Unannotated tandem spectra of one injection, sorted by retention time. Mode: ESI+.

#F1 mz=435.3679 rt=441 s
strong (>30%): 89.063 103.075 133.080 134.090 177.112 239.155 285.277 415.330 419.320 433.328 435.365
medium (5-30%): 122.113 125.064 174.988 191.158 260.193 346.273 377.195 379.341 397.349 416.247 433.301

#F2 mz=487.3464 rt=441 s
strong (>30%): 485.343 487.349
medium (5-30%): 111.044 118.094 175.071 189.154 223.097 263.198 273.169 293.970 301.216 303.177 304.163 339.230 369.274 421.364 429.307 447.311 449.306 470.369 484.316 484.384

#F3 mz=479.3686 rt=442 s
strong (>30%): 108.094 443.344 444.308 444.376 461.367
medium (5-30%): 105.071 161.086 190.090 235.243 267.161 285.171 337.231 384.350 397.347 398.305 413.334 425.346 437.282 437.348 445.330 461.320 477.350

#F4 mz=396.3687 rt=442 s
strong (>30%): 95.082 133.088 139.125 145.104 148.126 159.116 159.124 160.122 161.134 171.107 177.167 185.130 187.157 201.165 227.138 247.246 255.197 263.234 377.323 378.278 379.315 396.363

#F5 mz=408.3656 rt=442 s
strong (>30%): 199.146 391.345
medium (5-30%): 151.088 159.123 162.117 163.114 167.144 171.116 195.113 195.136 203.100 217.192 231.177 239.209 243.215 294.240 299.053 347.324 355.178 392.333 406.376 408.363

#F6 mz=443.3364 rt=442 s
strong (>30%): 443.341
medium (5-30%): 95.091 97.104 109.105 123.115 179.128 185.126 189.111 209.115 215.008 233.081 237.217 252.144 285.195 311.280 381.352 387.346 396.994 423.306 425.334 427.284 441.336

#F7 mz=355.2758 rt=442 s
strong (>30%): 139.147 159.120 174.895 257.077 263.218 267.233 290.238 293.173 313.219 319.302 331.275 331.304 337.246 338.229 351.315 353.278 353.376

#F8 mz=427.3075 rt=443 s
strong (>30%): 173.085 225.157 255.161 299.257 301.146 393.350 425.320 427.305
medium (5-30%): 97.105 107.079 151.152 163.116 171.107 173.122 175.147 177.093 216.145 240.226 300.265 407.340 411.360 412.304

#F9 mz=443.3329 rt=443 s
strong (>30%): 441.309 443.339
medium (5-30%): 107.091 109.085 147.107 155.069 165.044 175.140 191.167 211.243 213.164 221.178 231.130 242.100 247.226 281.216 287.103 287.165 309.218 385.344 389.162 427.323

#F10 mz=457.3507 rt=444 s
strong (>30%): 133.088 145.098 149.056 161.129 173.173 188.083 189.150 201.171 209.085 231.291 233.182 237.186 297.232 309.218 329.297 411.332 419.338 421.354 437.352 439.308 441.354 455.336

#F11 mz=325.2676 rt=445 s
strong (>30%): 171.076 184.111 199.164 202.011 253.158 277.295 306.289 307.278 307.319
medium (5-30%): 211.996

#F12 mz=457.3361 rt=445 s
strong (>30%): 455.347 457.340
medium (5-30%): 95.085 105.071 149.089 160.092 161.132 165.094 175.100 179.137 187.146 200.081 243.135 255.045 270.206 289.162 365.738 410.319 439.321 439.348 441.240 441.330

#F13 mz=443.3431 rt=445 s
strong (>30%): 153.094 163.112 163.149 207.169 211.146 229.178 241.187 267.259 287.255 297.242 341.275 381.337 425.341 426.275 427.326 441.316 441.354
medium (5-30%): 282.287 331.227 343.155 397.349 441.228

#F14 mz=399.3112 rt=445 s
strong (>30%): 399.314
medium (5-30%): 91.043 122.101 125.065 147.115 172.987 207.112 225.162 291.175 341.277 355.147 356.271 365.327 379.336 381.333 383.328 397.276 397.308 397.338
weak (<5%): 179.096 195.011 273.175

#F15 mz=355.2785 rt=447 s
strong (>30%): 331.298 332.302 355.281
medium (5-30%): 123.117 165.123 183.162 197.133 240.036 253.212 291.087 309.155 312.889 313.759 315.282 333.281 333.311 335.305 336.285 337.246 353.192 353.261 353.291

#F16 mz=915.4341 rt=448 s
strong (>30%): 601.307
medium (5-30%): 259.034 315.094 602.312 603.324
weak (<5%): 179.047 233.056 233.087 425.171 443.161 471.174 499.227 501.266 527.238 528.251 545.249 601.148

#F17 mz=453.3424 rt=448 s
strong (>30%): 83.082 177.129 179.108 192.178 211.101 244.114 265.158 295.169 295.229 297.248 325.214 340.274 341.263 395.291 411.273 435.340 451.338
medium (5-30%): 310.190 321.208 325.313 415.344 417.207

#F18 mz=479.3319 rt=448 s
strong (>30%): 103.077 111.081 111.120 135.079 169.101 175.149 179.142 207.086 207.101 247.241 257.133 267.155 270.242 289.071 386.207 390.096 461.383 463.310 463.357 477.218 477.276 477.346

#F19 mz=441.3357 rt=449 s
strong (>30%): 97.104 99.123 119.076 135.119 205.197 207.180 245.188 257.153 263.171 269.225 285.151 289.201 327.260 353.314 395.350 407.300 423.273 423.321 423.358 424.352 425.358 439.322

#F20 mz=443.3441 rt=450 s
strong (>30%): 441.321 443.344
medium (5-30%): 95.091 161.131 201.154 215.087 231.167 241.167 250.189 263.150 300.243 319.201 336.781 391.338 405.349 409.376 423.334 423.357 424.358 425.340 427.355 441.375

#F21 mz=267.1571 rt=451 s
strong (>30%): 107.042 165.080 191.102 210.118 212.845 231.145 249.115 249.151 265.184
medium (5-30%): 249.278

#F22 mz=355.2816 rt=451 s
strong (>30%): 331.300 353.272 355.280
medium (5-30%): 95.089 97.070 111.117 151.154 157.130 171.119 189.007 202.170 219.197 227.156 233.062 240.068 293.248 319.229 320.307 332.302 332.326 337.321 353.214

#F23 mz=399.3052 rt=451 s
strong (>30%): 105.042 109.095 167.064 171.114 193.126 203.171 223.196 253.264 269.226 345.198 352.369 363.301 379.233 381.350 397.049 397.284 397.347
medium (5-30%): 97.049 131.090 243.099 271.191 342.284

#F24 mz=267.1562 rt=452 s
strong (>30%): 267.155
medium (5-30%): 109.097 155.150 249.148 249.187 251.166
weak (<5%): 167.140

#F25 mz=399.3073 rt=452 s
strong (>30%): 399.301
medium (5-30%): 93.072 97.067 113.061 123.044 123.126 125.059 143.076 147.123 169.108 177.151 179.166 190.134 192.184 196.049 239.239 243.068 263.209 267.157 337.222 341.264 381.304

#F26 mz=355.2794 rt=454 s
strong (>30%): 313.298 331.292 353.303 355.277
medium (5-30%): 90.058 101.039 117.068 160.123 163.081 171.128 173.131 181.152 191.177 192.028 205.170 213.145 237.221 241.225 247.092 321.311 332.292 337.262

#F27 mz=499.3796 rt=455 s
strong (>30%): 175.133 175.153 189.163 191.180 439.350 443.306 461.311 497.387
medium (5-30%): 97.099 119.087 121.106 189.091 203.179 209.120 243.113 249.187 257.162 261.099 267.162 271.197 369.309 379.326

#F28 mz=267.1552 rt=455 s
strong (>30%): 267.154
medium (5-30%): 249.163 250.201 251.192

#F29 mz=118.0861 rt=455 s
strong (>30%): 118.087

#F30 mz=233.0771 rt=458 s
strong (>30%): 233.075
weak (<5%): 109.068 173.108 206.128 215.152

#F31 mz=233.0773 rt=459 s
strong (>30%): 233.077
medium (5-30%): 105.032

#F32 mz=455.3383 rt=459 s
strong (>30%): 455.338
medium (5-30%): 107.081 109.095 111.086 129.092 174.097 175.147 183.087 191.177 203.178 233.146 399.289 435.300 435.317 437.302 437.350 453.318
weak (<5%): 189.164 195.078 254.158 325.270 395.192

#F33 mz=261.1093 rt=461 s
strong (>30%): 261.109
weak (<5%): 161.125 254.096 258.766

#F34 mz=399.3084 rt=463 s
strong (>30%): 97.067 125.060 143.071 239.241 399.305
medium (5-30%): 95.041 95.077 99.119 113.064 115.074 126.063 131.071 145.075 184.085 215.086 239.174 354.310 381.284 381.314 382.296 384.276 397.309

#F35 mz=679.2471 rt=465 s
strong (>30%): 337.103 365.135
medium (5-30%): 338.104 366.139 677.434
weak (<5%): 97.100 141.073 250.096 261.129 306.285 336.816 338.060 339.077 339.244 363.179 367.123 447.278 548.858 553.245 675.463 676.420 677.350

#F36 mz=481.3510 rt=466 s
strong (>30%): 97.068 167.108 185.137 187.062 189.092 189.115 197.131 199.102 201.144 227.115 234.162 243.215 277.252 281.152 321.263 419.313 462.750 466.380 478.352 479.248 479.282 479.336

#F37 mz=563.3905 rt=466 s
strong (>30%): 207.134 267.161 563.386
medium (5-30%): 113.135 207.100 209.119 211.086 215.116 239.048 249.025 249.134 251.107 251.130 265.239 266.133 269.265 283.212 298.129 298.150 393.358 484.385 561.391

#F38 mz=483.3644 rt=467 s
strong (>30%): 483.366
medium (5-30%): 95.089 97.105 125.095 126.096 171.097 189.105 227.123 481.361
weak (<5%): 99.046 100.120 107.080 108.090 137.135 161.063 187.092 215.142 227.097 235.018 241.164 445.361 465.392

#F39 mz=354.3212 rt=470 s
strong (>30%): 111.121 167.134 231.127 233.230 251.236 292.952 313.290 331.297 332.293 349.322
medium (5-30%): 125.106 139.140 153.178 154.132 181.161 191.182 253.267 314.282 317.277 317.323 318.315 319.307

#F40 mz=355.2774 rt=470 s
strong (>30%): 331.311 355.278
medium (5-30%): 93.068 95.087 113.085 113.130 121.103 136.850 199.171 209.191 217.126 241.200 269.239 295.266 297.249 318.324 332.299 335.352 337.288 337.317 339.302 353.277

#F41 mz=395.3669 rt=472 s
strong (>30%): 395.361
medium (5-30%): 83.092 93.066 95.050 97.099 105.073 123.113 132.081 134.110 161.132 173.131 179.166 191.174 197.132 201.157 215.177 222.144 269.221 271.222 285.181 297.215 356.169

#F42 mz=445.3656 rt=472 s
strong (>30%): 106.052 165.164 179.065 427.348 443.341
medium (5-30%): 95.053 105.073 143.084 149.049 219.165 220.103 255.178 283.252 287.122 333.107 344.270 369.266 389.108 426.350 428.372 443.217 443.384

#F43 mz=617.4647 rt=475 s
strong (>30%): 617.459
medium (5-30%): 99.081 103.027 155.113 159.125 190.118 226.167 228.126 279.230 290.147 293.205 311.233 317.169 329.102 349.273 355.286 369.295 504.314 614.457 615.305 615.343 615.432

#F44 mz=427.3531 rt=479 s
strong (>30%): 409.317 427.349
medium (5-30%): 125.062 133.098 157.099 161.117 163.157 164.144 167.106 177.103 189.139 203.186 205.193 213.161 217.192 222.154 271.227 274.269 393.341 410.405 413.302 425.297

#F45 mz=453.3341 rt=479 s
strong (>30%): 453.331
medium (5-30%): 135.122 143.061 169.080 205.207 218.203 229.129 231.060 253.126 279.175 337.240 396.372 408.682 427.218 427.329 427.368 451.259 451.316
weak (<5%): 191.125 207.178 251.049 435.228

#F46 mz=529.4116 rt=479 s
strong (>30%): 111.047 139.066 150.103 167.138 172.096 172.119 175.133 188.144 201.157 210.108 219.103 223.043 245.232 249.065 251.058 251.140 257.243 271.145 467.353 468.372 527.312 527.376

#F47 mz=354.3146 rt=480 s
strong (>30%): 99.065 109.106 125.059 130.066 141.167 147.070 153.158 239.238 291.290 292.303 313.289 331.195 331.298 335.295 349.316 352.187 354.313
medium (5-30%): 117.075 181.136 205.170 311.245 337.246

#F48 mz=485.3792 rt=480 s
strong (>30%): 485.382
medium (5-30%): 89.062 99.077 127.108 167.081 177.173 183.135 200.123 209.105 229.128 234.192 248.137 283.228 293.227 349.206 427.372 437.262 443.290 466.386 467.333 482.339 483.356

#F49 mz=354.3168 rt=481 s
strong (>30%): 117.066 125.103 127.147 131.078 137.132 154.102 171.099 187.143 195.167 222.061 239.204 313.287 314.273 317.329 331.303 335.288 354.320
medium (5-30%): 121.071 163.084 313.251

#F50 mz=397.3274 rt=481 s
strong (>30%): 397.324
medium (5-30%): 169.085 247.257 395.356
weak (<5%): 82.064 121.107 125.061 125.123 149.126 174.125 187.152 205.114 207.207 229.199 240.253 256.185 257.227 337.098 379.370 380.346 395.242 395.327

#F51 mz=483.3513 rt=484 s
strong (>30%): 139.081 147.073 167.117 167.145 171.127 191.103 209.115 227.127 437.338 465.347 481.380 481.526
medium (5-30%): 153.124 169.016 210.120 231.171 239.171 241.215 329.281 445.278 465.389 466.410

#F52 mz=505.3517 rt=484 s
strong (>30%): 111.957 123.100 195.092 195.113 224.135 245.229 249.111 252.235 261.094 277.227 295.131 302.147 327.197 411.357 429.263 437.354 461.290 469.327 486.202 502.406 503.349 503.388

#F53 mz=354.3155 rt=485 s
strong (>30%): 331.303
medium (5-30%): 83.081 91.054 99.118 111.115 118.071 131.093 151.157 252.242 268.254 310.314 311.147 331.228 331.260 333.231 335.325 336.267 350.328 352.226

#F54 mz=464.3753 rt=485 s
strong (>30%): 381.352 410.332 427.358 428.363 445.358
medium (5-30%): 159.111 177.136 195.102 209.118 227.182 259.202 382.337 391.339 399.254 399.348 409.327 409.354 427.309 446.373 462.301 462.374 464.371

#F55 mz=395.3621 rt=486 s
strong (>30%): 395.360
medium (5-30%): 95.065 95.085 97.102 133.102 139.144 157.102 159.115 161.132 167.177 171.117 173.134 201.142 215.171 227.172 231.203 241.190 253.187 285.257 301.298 315.298 377.307

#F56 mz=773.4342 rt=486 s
strong (>30%): 459.320 460.313
medium (5-30%): 177.147 337.047 337.106 339.112 461.325
weak (<5%): 306.206 325.159 338.107 349.195 355.243 365.112 427.360 448.248 461.239 461.373 469.349 490.368 501.346 755.502 770.549

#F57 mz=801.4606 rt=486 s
strong (>30%): 365.132 459.323 460.306 799.588
medium (5-30%): 193.168 205.161 253.140 260.227 262.219 266.227 337.107 365.060 459.245 461.329 463.360 466.391 515.341 624.469 624.524 624.564 799.522 801.472

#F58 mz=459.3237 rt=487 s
strong (>30%): 439.356 457.367 459.322
medium (5-30%): 109.098 189.162 199.147 213.163 216.176 221.150 233.144 243.209 301.227 303.226 343.274 411.331 411.360 412.349 440.267 440.344 441.367 443.339 457.223

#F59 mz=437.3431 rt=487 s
strong (>30%): 437.339
medium (5-30%): 157.069 157.100 189.182 197.114 219.192 227.143 233.175 253.164 281.189 299.207 300.176 341.284 394.214 401.322 407.305 419.338 419.383 419.411 420.354 421.314 435.386

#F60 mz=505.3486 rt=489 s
strong (>30%): 503.355 503.409 505.348
medium (5-30%): 162.132 179.071 181.084 195.125 209.103 221.161 247.099 247.168 276.207 280.787 319.215 347.295 350.282 405.389 443.382 463.340 465.345 489.415 503.296

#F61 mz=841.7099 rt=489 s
strong (>30%): 401.342 441.373 442.364
medium (5-30%): 263.215 402.305 402.342 443.368 682.591 839.576
weak (<5%): 173.133 248.982 253.161 261.182 262.249 286.040 287.205 287.235 365.296 389.267 401.260 403.261 512.298

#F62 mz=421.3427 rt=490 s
strong (>30%): 421.338
medium (5-30%): 153.162 163.144 164.103 177.163 179.150 180.994 189.106 201.144 202.976 205.161 218.204 229.187 231.214 243.221 244.168 257.197 269.217 341.183 400.218 405.367 419.292

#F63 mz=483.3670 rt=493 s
strong (>30%): 483.362
medium (5-30%): 96.079 98.107 109.104 111.114 137.138 143.062 171.131 173.079 173.116 223.056 225.112 271.268 315.295 328.957 339.336 425.244 447.380 464.382 467.257 467.356 480.417

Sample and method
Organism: Homo sapiens
MS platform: maXis
Clinical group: deceased
Extract: 80% methanol
Method: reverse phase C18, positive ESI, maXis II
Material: skin swab
Treatment: decomposition of donor body outdoors
Data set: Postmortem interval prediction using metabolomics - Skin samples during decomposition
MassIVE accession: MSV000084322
